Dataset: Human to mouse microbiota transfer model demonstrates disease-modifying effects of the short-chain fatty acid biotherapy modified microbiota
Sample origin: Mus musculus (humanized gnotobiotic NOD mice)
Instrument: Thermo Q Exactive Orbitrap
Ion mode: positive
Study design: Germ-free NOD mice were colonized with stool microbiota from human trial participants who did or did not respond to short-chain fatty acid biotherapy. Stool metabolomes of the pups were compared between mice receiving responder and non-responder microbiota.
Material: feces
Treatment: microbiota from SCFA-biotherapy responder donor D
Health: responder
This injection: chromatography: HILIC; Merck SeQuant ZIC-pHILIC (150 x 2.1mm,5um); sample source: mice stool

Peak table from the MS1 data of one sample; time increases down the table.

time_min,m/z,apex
3.56,364.3426,1.4e6
3.56,417.2979,1.3e6
3.56,790.4902,1.3e6
3.56,259.2059,1.1e6
3.57,312.2540,4.7e6
3.57,388.3066,4.4e6
3.57,288.2538,2.4e6
3.57,371.2789,2.1e6
3.57,319.3043,1.9e6
3.57,425.3063,1.4e6
3.57,518.3298,1.1e6
3.57,437.3058,1.1e6
3.59,205.0866,4.8e6
3.59,326.3063,4.5e6
3.59,489.2799,2.4e6
3.59,328.3217,2.2e6
3.59,319.2268,1.4e6
3.59,482.4064,1.2e6
3.59,325.2172,1.2e6
3.59,439.3220,1.2e6
3.59,363.2533,1.0e6
3.60,325.2379,2.4e6
3.60,514.2904,1.8e6
3.60,546.3388,1.7e6
3.60,503.6550,1.3e6
3.60,524.2764,1.3e6
3.60,317.2109,1.2e6
3.60,259.1910,1.2e6
3.60,395.1721,1.1e6
3.60,512.3624,1.0e6
3.60,359.2031,1.0e6
3.62,696.3115,1.8e6
3.62,404.3020,1.6e6
3.62,255.2324,1.4e6
3.62,123.1171,1.3e6
3.62,436.3071,1.1e6
3.62,658.9143,1.1e6
3.62,661.5087,9.8e5
3.63,308.2074,4.0e6
3.63,946.5294,2.8e6
3.63,199.1699,2.1e6
3.63,555.2824,1.7e6
3.63,389.3086,1.5e6
3.63,542.4070,1.2e6
3.63,636.9008,1.2e6
3.63,883.4133,1.2e6
3.63,95.0859,1.1e6
3.63,488.9799,1.1e6
3.63,223.1698,1.1e6
3.63,179.1436,1.1e6
3.65,545.3353,3.7e6
3.65,261.2218,3.5e6
3.65,384.1847,2.5e6
3.65,478.3562,1.1e6
3.66,295.1916,2.2e6
3.66,171.1383,1.8e6
3.66,367.2481,1.7e6
3.66,680.4243,1.5e6
3.66,391.2298,1.5e6
3.66,291.1807,1.4e6
3.66,425.3420,1.4e6
3.66,602.3098,1.2e6
3.66,724.9529,1.1e6
3.66,466.2291,1.1e6
3.68,328.2501,3.4e6
3.68,433.2416,2.5e6
3.68,375.2528,1.2e6
3.68,696.5441,1.1e6
3.68,461.3280,1.1e6
3.68,346.2588,1.1e6
3.68,495.3682,1.0e6
3.68,119.0859,1.0e6
3.69,399.1977,3.1e6
3.69,488.2401,2.8e6
3.69,331.2669,2.1e6
3.69,543.2823,1.6e6
3.69,109.1015,1.5e6
3.69,570.3541,1.5e6
3.69,223.0970,1.3e6
3.69,571.3525,1.1e6
3.69,514.3623,1.1e6
3.69,251.2009,1.0e6
3.69,393.2402,1.0e6
3.71,325.2936,3.4e6
3.71,533.3419,2.6e6
3.71,337.2377,2.2e6
3.71,459.3128,1.2e6
3.72,236.1135,4.9e6
3.72,287.2223,2.5e6
3.72,431.3150,2.4e6
3.72,322.2747,1.7e6
3.72,313.2013,1.3e6
3.72,548.3521,1.2e6
3.72,301.2935,1.2e6
3.72,382.1688,1.2e6
3.72,203.1437,1.0e6
3.72,577.3691,1.0e6
3.74,313.2380,5.2e6
3.74,569.3388,3.1e6
3.74,275.2011,2.5e6
3.74,177.0552,1.3e6
3.74,296.2587,1.2e6
3.74,680.9270,1.1e6
3.74,702.9396,1.1e6
3.74,458.2287,9.6e5
3.75,501.3074,3.0e6
3.75,369.2634,2.6e6
3.75,557.2973,2.3e6
3.75,334.2963,2.2e6
3.75,277.1809,2.2e6
3.75,396.2753,1.9e6
3.75,768.4780,1.7e6
3.75,159.0657,1.3e6
3.75,347.3160,1.3e6
3.75,459.6284,1.2e6
3.77,695.3078,3.7e6
3.77,410.1639,2.4e6
3.77,318.2735,2.3e6
3.77,660.5057,1.6e6
3.77,507.3682,9.7e5
3.77,243.2112,9.6e5
3.78,547.3504,1.9e6
3.78,471.3105,1.4e6
3.78,746.4650,1.3e6
3.78,249.1853,1.1e6
3.78,648.5145,1.0e6
3.78,392.2553,9.8e5
3.80,396.1479,3.0e6
3.80,158.1544,2.7e6
3.80,492.2988,2.1e6
3.80,269.2120,1.7e6
3.80,634.3573,1.6e6
3.80,474.3003,1.4e6
3.80,247.2272,1.3e6
3.80,460.2441,1.3e6
3.80,327.3090,1.1e6
3.80,587.3054,1.1e6
3.80,456.3192,1.1e6
3.81,550.3425,4.6e6
3.81,702.4046,2.9e6
3.81,445.2901,1.9e6
3.81,541.2666,1.8e6
3.81,508.3700,1.1e6
3.81,506.3533,1.0e6
3.83,473.3273,1.8e6
3.83,289.2540,1.2e6
3.83,533.0064,1.2e6
3.83,448.2492,1.1e6
3.84,553.3400,2.0e6
3.84,464.3137,1.7e6
3.84,361.2381,1.6e6
3.84,389.2697,1.3e6
3.84,314.3062,1.2e6
3.84,514.3702,1.1e6
3.86,570.3603,2.3e6
3.86,343.2846,1.2e6
3.87,647.5102,2.1e6
3.87,401.2680,1.9e6
3.87,358.2700,1.9e6
3.87,558.4007,1.1e6
3.87,463.2632,1.0e6
3.89,379.1704,1.9e6
3.89,658.4120,1.8e6
3.89,305.2494,1.7e6
3.89,636.3999,1.5e6
3.89,268.2126,1.3e6
3.89,500.3059,1.1e6
3.89,195.1017,1.0e6
3.89,559.3132,1.0e6
3.90,484.2684,2.9e6
3.90,319.1909,1.5e6
3.90,443.3181,1.2e6
3.90,479.2963,1.2e6
3.90,349.2379,1.0e6
3.92,228.1964,3.6e6
3.92,414.1943,1.9e6
3.92,286.2747,1.7e6
3.92,504.3699,1.7e6
3.92,614.3863,1.5e6
3.92,289.2936,1.3e6
3.92,615.3403,1.0e6
3.93,462.2602,3.2e6
3.93,173.1178,1.1e6
3.95,151.0969,2.6e6
3.95,316.3215,1.8e6
3.95,517.3322,1.5e6
3.95,666.4595,1.1e6
3.96,378.2378,2.1e6
3.96,309.2795,1.6e6
3.96,379.2470,1.6e6
3.96,280.2638,1.4e6
3.96,423.2757,1.4e6
3.96,525.2722,1.4e6
3.96,358.1321,1.4e6
3.96,341.2111,1.2e6
3.96,399.3270,1.1e6
3.96,461.3286,1.1e6
3.98,585.2920,4.8e6
3.98,633.3550,3.2e6
3.98,304.2852,1.4e6
3.98,133.0863,1.3e6
3.98,217.1076,1.3e6
3.98,548.3520,1.0e6
3.98,530.3718,9.6e5
3.99,480.3088,3.4e6
3.99,561.2927,1.8e6
3.99,488.9801,1.1e6
3.99,410.2552,9.9e5
4.01,234.1489,2.6e6
4.01,253.2166,1.9e6
4.01,357.2632,1.6e6
4.01,608.3863,1.5e6
4.01,289.2379,1.5e6
4.01,518.3272,1.5e6
4.01,696.4356,1.4e6
4.01,740.4637,1.0e6
4.02,406.2339,1.4e6
4.02,491.3737,1.1e6
4.02,390.3219,1.0e6
4.04,533.2963,3.4e6
4.04,163.1333,3.0e6
4.04,251.1857,1.7e6
4.04,284.2953,1.6e6
4.04,828.5164,1.3e6
4.04,180.1600,1.2e6
4.04,155.1070,1.2e6
4.04,424.3663,9.9e5
4.05,438.2984,2.2e6
4.05,544.3420,1.7e6
4.05,652.4132,1.5e6
4.05,506.4075,1.1e6
4.05,95.0858,1.0e6
4.05,209.1542,9.8e5
4.07,412.1791,2.8e6
4.07,510.3531,1.2e6
4.08,251.1648,1.1e6
4.08,374.2302,1.0e6
4.08,234.1591,9.8e5
4.10,344.2577,2.8e6
4.10,363.1950,2.1e6
4.10,542.3263,1.3e6
4.10,429.2060,1.2e6
4.10,283.2820,1.2e6
4.10,587.3052,1.2e6
4.10,784.4898,1.1e6
4.11,348.2749,5.1e6
4.11,478.2933,4.5e6
4.11,264.1810,2.0e6
4.11,564.3598,1.9e6
4.11,480.4060,1.3e6
4.11,249.1490,1.3e6
4.11,503.2889,1.0e6
4.11,842.4861,1.0e6
4.11,436.3060,9.8e5
4.13,339.2534,3.2e6
4.13,341.2689,2.3e6
4.13,424.2813,1.8e6
4.13,247.1544,1.1e6
4.13,471.3127,1.1e6
4.13,666.4592,1.0e6
4.13,481.3140,9.6e5
4.14,333.2640,3.5e6
4.14,233.1322,1.0e6
4.14,237.1491,9.6e5
4.16,480.3452,1.8e6
4.16,476.2743,9.7e5
4.17,482.3251,2.2e6
4.17,459.3827,1.5e6
4.17,375.3295,1.2e6
4.17,338.1398,9.6e5
4.19,482.3610,3.7e6
4.19,841.4822,2.1e6
4.19,256.2640,1.3e6
4.19,573.2964,1.3e6
4.19,503.3373,1.3e6
4.19,737.5928,1.0e6
4.19,331.2480,9.7e5
4.20,680.5182,2.0e6
4.20,323.2586,2.0e6
4.20,589.3028,1.9e6
4.20,467.3036,1.5e6
4.20,452.2763,1.4e6
4.22,282.2796,4.3e6
4.22,478.2560,2.5e6
4.22,476.3074,2.4e6
4.22,785.4017,1.9e6
4.22,226.1807,1.7e6
4.22,464.2417,1.5e6
4.22,442.2045,1.1e6
4.23,412.2702,2.2e6
4.23,307.2637,1.8e6
4.25,489.3581,1.4e6
4.26,471.3471,2.8e6
4.26,832.5711,1.9e6
4.26,624.4488,1.2e6
4.26,482.4011,1.1e6
4.26,296.2590,1.0e6
4.26,395.2982,9.9e5
4.28,432.2804,1.8e6
4.28,407.2797,1.3e6
4.28,411.1934,1.2e6
4.28,592.3710,1.0e6
4.29,422.3102,4.3e6
4.29,441.2023,2.6e6
4.29,335.1628,1.9e6
4.29,303.2318,1.7e6
4.29,584.3251,1.4e6
4.29,436.2445,1.3e6
4.29,489.2750,1.3e6
4.29,349.1788,1.2e6
4.31,244.1912,2.4e6
4.31,554.2992,1.8e6
4.31,359.2796,1.7e6
4.31,487.3428,1.5e6
4.31,598.3688,1.3e6
4.31,653.3665,1.2e6
4.32,439.3574,3.1e6
4.32,392.2172,1.9e6
4.32,567.3195,1.8e6
4.32,352.2554,1.5e6
4.32,494.3530,1.5e6
4.32,412.3332,1.4e6
4.34,455.3503,2.6e6
4.34,213.1492,1.6e6
4.34,400.1792,1.2e6
4.34,399.3627,1.2e6
4.34,519.3309,9.6e5
4.35,357.2803,3.8e6
4.35,330.2391,1.7e6
4.37,652.3642,4.9e6
4.37,553.2960,4.4e6
4.37,597.3661,3.8e6
4.37,452.3745,1.3e6
4.37,483.3646,1.3e6
4.37,519.2824,1.3e6
4.37,786.4052,1.3e6
4.37,388.2533,1.2e6
4.38,555.3130,2.0e6
4.38,386.2911,1.8e6
4.38,797.4686,1.4e6
4.38,335.2221,1.3e6
4.38,119.0858,1.0e6
4.40,423.3623,2.4e6
4.40,370.2598,1.1e6
4.40,475.3427,1.1e6
4.40,149.1328,1.0e6
4.40,955.5712,9.8e5
4.42,492.2350,1.8e6
4.42,377.2323,1.8e6
4.42,313.1767,1.5e6
4.42,247.2271,1.3e6
4.42,491.3740,1.2e6
4.42,517.3337,1.0e6
4.42,394.2600,9.9e5
4.42,846.5862,9.6e5
4.43,442.3772,3.9e6
4.43,531.3130,2.2e6
4.43,325.2742,1.8e6
4.43,353.2328,1.5e6
4.43,474.3643,1.1e6
4.43,556.3151,1.0e6
4.45,494.3226,1.8e6
4.45,505.2680,1.2e6
4.45,472.3507,1.1e6
4.45,481.3134,1.0e6
4.46,473.3633,2.1e6
4.46,379.3061,1.5e6
4.46,503.3381,1.0e6
4.46,264.2537,9.8e5
4.48,575.3090,1.4e6
4.48,429.2691,1.3e6
4.48,344.2793,1.0e6
4.49,457.3355,2.9e6
4.49,361.2953,2.0e6
4.49,355.2481,1.8e6
4.49,425.3087,1.6e6
4.49,405.3024,1.1e6
4.49,368.2436,1.0e6
4.51,321.1472,2.7e6
4.51,376.2240,2.1e6
4.51,480.2781,1.2e6
4.51,344.2274,1.2e6
4.51,338.2084,1.1e6
4.52,614.3871,1.1e6
4.52,373.2579,1.0e6
4.54,371.2422,1.2e6
4.54,521.2997,9.6e5
4.55,305.1873,3.4e6
4.55,180.1024,2.1e6
4.55,437.3031,1.7e6
4.57,516.3001,3.2e6
4.57,943.5273,2.3e6
4.57,360.1466,1.4e6
4.58,375.2739,2.2e6
4.58,466.3207,1.3e6
4.58,251.1858,1.2e6
4.58,300.2021,1.1e6
4.58,399.1957,1.0e6
4.60,125.0365,4.0e6
4.60,535.3304,2.7e6
